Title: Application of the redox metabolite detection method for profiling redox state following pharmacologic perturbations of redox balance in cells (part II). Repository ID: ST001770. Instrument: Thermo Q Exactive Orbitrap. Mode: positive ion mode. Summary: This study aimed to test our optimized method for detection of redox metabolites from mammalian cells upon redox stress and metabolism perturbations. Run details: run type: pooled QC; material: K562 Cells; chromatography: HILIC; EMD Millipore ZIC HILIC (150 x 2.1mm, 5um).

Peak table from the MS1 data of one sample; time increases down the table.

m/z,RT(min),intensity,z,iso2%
200.894,19.56,5.2e5,-,-
382.795,19.56,2.3e5,-,-
404.777,19.56,2.1e5,-,-
284.837,19.56,2.0e5,-,-
542.690,19.56,1.5e5,-,-
460.744,19.56,1.2e5,-,-
466.778,19.56,9.1e4,-,-
202.892,19.56,7.7e4,-,-
344.839,19.56,7.5e4,-,-
212.912,19.56,6.3e4,-,-
78.956,19.59,6.0e5,-,-
338.806,19.59,4.0e5,-,-
420.751,19.59,2.2e5,-,-
558.664,19.59,1.2e5,-,-
520.708,19.59,1.2e5,-,-
476.718,19.59,1.2e5,-,-
544.752,19.59,1.1e5,-,-
340.804,19.59,1.1e5,-,-
482.752,19.59,1.0e5,-,-
422.749,19.59,9.1e4,-,-
444.795,19.59,8.3e4,-,-
644.708,19.59,7.9e4,-,-
582.707,19.59,7.3e4,-,-
478.716,19.59,7.1e4,-,-
606.753,19.59,7.0e4,-,-
80.954,19.59,6.3e4,-,-
620.663,19.59,6.1e4,-,-
384.793,19.59,5.5e4,-,-
720.618,19.59,5.3e4,-,-
560.662,19.59,5.1e4,-,-
218.866,19.63,2.3e5,-,-
252.048,19.63,1.7e5,-,-
262.855,19.63,6.3e4,-,-
723.237,19.63,6.1e4,-,-
354.779,19.66,7.2e5,-,-
260.857,19.66,2.5e5,-,-
360.813,19.66,2.1e5,-,-
760.637,19.66,1.0e5,-,-
462.768,19.66,7.7e4,-,-
600.680,19.66,7.4e4,-,-
700.637,19.66,6.0e4,-,-
160.894,19.66,5.9e4,-,-
398.769,19.70,4.4e5,-,-
436.725,19.70,3.0e5,-,-
356.777,19.70,2.5e5,-,-
498.726,19.70,2.2e5,-,-
460.770,19.70,2.1e5,-,-
560.726,19.70,2.0e5,-,-
198.899,19.70,1.8e5,-,-
598.682,19.70,1.7e5,-,-
400.767,19.70,1.6e5,-,-
536.683,19.70,1.6e5,-,-
622.726,19.70,1.6e5,-,-
660.682,19.70,1.6e5,-,-
574.637,19.70,1.5e5,-,-
698.637,19.70,1.1e5,-,-
494.690,19.70,9.9e4,-,-
500.723,19.70,9.1e4,-,-
736.594,19.70,9.1e4,-,-
576.636,19.70,8.8e4,-,-
538.681,19.70,8.5e4,-,-
362.811,19.70,8.4e4,-,-
545.668,19.70,8.3e4,-,-
836.548,19.70,8.0e4,-,-
302.809,19.70,6.5e4,-,-
762.635,19.70,6.3e4,-,-
580.697,19.70,5.9e4,-,-
674.591,19.70,5.6e4,-,-
738.591,19.70,4.9e4,-,-
688.645,19.70,4.9e4,-,-
234.840,19.74,7.2e5,-,-
180.871,19.74,6.1e5,-,-
372.751,19.74,5.2e5,-,-
278.829,19.74,5.0e5,-,-
452.699,19.74,4.5e5,-,-
138.919,19.74,4.1e5,-,-
676.655,19.74,3.0e5,1,71
614.655,19.74,2.9e5,1,-
478.742,19.74,2.6e5,-,-
552.656,19.74,2.4e5,1,-
516.698,19.74,2.2e5,-,-
318.783,19.74,2.1e5,-,-
640.698,19.74,1.9e5,-,-
438.788,19.74,1.9e5,-,-
492.692,19.74,1.4e5,-,-
798.593,19.74,1.4e5,-,-
508.666,19.74,1.3e5,-,-
538.744,19.74,1.2e5,-,-
636.638,19.74,1.1e5,-,-
374.749,19.74,9.8e4,-,-
562.724,19.74,9.6e4,-,-
662.680,19.74,9.4e4,-,-
366.961,19.74,8.8e4,-,-
178.867,19.74,7.9e4,-,-
800.592,19.74,7.7e4,-,-
624.724,19.74,7.5e4,-,-
236.838,19.74,7.0e4,-,-
618.653,19.74,6.7e4,-,-
440.786,19.74,6.7e4,-,-
518.697,19.74,6.2e4,-,-
540.743,19.74,6.0e4,-,-
690.565,19.74,6.0e4,-,-
646.655,19.74,5.7e4,-,-
280.827,19.74,5.6e4,-,-
707.623,19.74,5.5e4,-,-
456.696,19.74,5.3e4,-,-
210.875,19.74,5.0e4,-,-
216.909,19.74,5.0e4,-,-
414.743,19.77,1.0e6,1,47
476.744,19.77,6.1e5,-,-
576.700,19.77,4.9e5,1,48
514.700,19.77,4.8e5,-,-
638.700,19.77,3.8e5,-,-
338.831,19.77,3.4e5,-,-
176.867,19.77,3.0e5,-,-
454.697,19.77,2.1e5,-,-
776.611,19.77,2.0e5,1,71
336.810,19.77,1.8e5,-,-
814.568,19.77,1.8e5,-,-
714.611,19.77,1.7e5,1,102
652.611,19.77,1.4e5,-,-
438.723,19.77,1.4e5,-,-
752.567,19.77,1.3e5,1,77
654.609,19.77,1.1e5,-,-
212.852,19.77,1.0e5,-,-
245.978,19.77,1.0e5,-,-
852.523,19.77,9.8e4,-,-
510.664,19.77,9.4e4,-,-
250.843,19.77,8.6e4,-,-
876.570,19.77,7.6e4,-,-
174.896,19.77,7.6e4,-,-
738.656,19.77,6.8e4,-,-
256.863,19.77,6.8e4,-,-
178.865,19.77,6.8e4,-,-
680.654,19.77,6.7e4,-,-
898.549,19.77,6.6e4,-,-
914.525,19.77,6.4e4,-,-
916.523,19.77,5.8e4,-,-
98.926,19.77,5.5e4,-,-
238.875,19.77,5.4e4,-,-
176.862,19.77,5.3e4,-,-
792.520,19.77,5.1e4,-,-
954.475,19.77,5.0e4,-,-
117.091,19.77,5.0e4,-,-
332.162,19.81,5.5e5,1,6
232.040,19.81,4.5e5,1,-
254.865,19.81,2.9e5,-,-
178.879,19.81,1.9e5,-,-
616.653,19.81,1.8e5,-,-
554.653,19.81,1.7e5,-,-
590.611,19.81,1.6e5,-,-
816.566,19.81,1.4e5,1,-
340.829,19.81,9.2e4,-,-
418.740,19.81,8.6e4,-,-
380.783,19.81,8.2e4,-,-
250.807,19.81,7.3e4,-,-
140.917,19.81,7.0e4,-,-
878.567,19.81,6.7e4,-,-
332.789,19.81,6.4e4,-,-
534.677,19.81,6.2e4,-,-
180.877,19.81,6.1e4,-,-
94.926,19.81,6.0e4,-,-
176.937,19.81,6.0e4,-,-
480.740,19.81,5.9e4,-,-
174.917,19.81,5.8e4,-,-
243.980,19.85,5.8e5,1,-
172.919,19.85,2.7e5,-,-
198.923,19.85,2.5e5,-,-
194.877,19.85,1.1e5,-,-
592.609,19.85,1.1e5,-,-
228.885,19.85,1.0e5,-,-
418.756,19.85,9.7e4,-,-
500.702,19.85,8.7e4,-,-
854.522,19.85,8.2e4,-,-
364.963,19.85,7.1e4,-,-
280.844,19.85,5.1e4,-,-
665.633,19.85,5.1e4,-,-
306.774,19.85,5.0e4,-,-
277.094,19.88,1.5e5,-,-
533.678,19.88,7.9e4,-,-
818.567,19.88,6.1e4,-,-
696.632,19.88,5.4e4,-,-
790.522,19.88,4.9e4,-,-
288.006,19.99,8.2e4,-,-
222.108,20.03,6.5e4,-,-
250.188,20.03,5.5e4,-,-
474.723,20.03,4.9e4,-,-
540.695,20.10,5.3e4,-,-
458.749,20.10,5.0e4,-,-
143.040,20.14,5.2e5,-,-
376.803,20.14,7.4e4,-,-
542.691,20.14,6.1e4,-,-
482.752,20.14,4.9e4,-,-
294.857,20.17,6.7e4,-,-
404.778,20.17,5.7e4,-,-
234.834,20.17,5.6e4,-,-
284.837,20.21,7.7e4,-,-
156.042,20.21,6.4e4,-,-
238.891,20.25,1.5e5,-,-
320.836,20.25,1.1e5,-,-
322.832,20.25,1.1e5,-,-
212.912,20.25,1.0e5,-,-
316.815,20.25,5.3e4,-,-
234.870,20.25,5.3e4,-,-
266.865,20.28,1.5e5,-,-
200.894,20.28,1.3e5,-,-
360.829,20.28,7.4e4,-,-
304.863,20.28,7.2e4,-,-
218.860,20.28,5.5e4,-,-
144.927,20.36,7.2e5,-,-
156.945,20.36,1.7e5,-,-
306.858,20.36,6.6e4,-,-
196.938,20.39,1.2e5,-,-
222.917,20.39,8.0e4,-,-
196.878,20.39,7.4e4,-,-
184.920,20.39,7.0e4,-,-
146.926,20.39,6.0e4,-,-
218.896,20.39,6.0e4,-,-
178.903,20.39,5.3e4,-,-
461.138,20.39,5.2e4,-,-
234.923,20.43,9.7e4,-,-
250.891,20.43,7.1e4,-,-
180.904,20.50,6.9e4,-,-
128.953,20.76,4.1e5,-,-
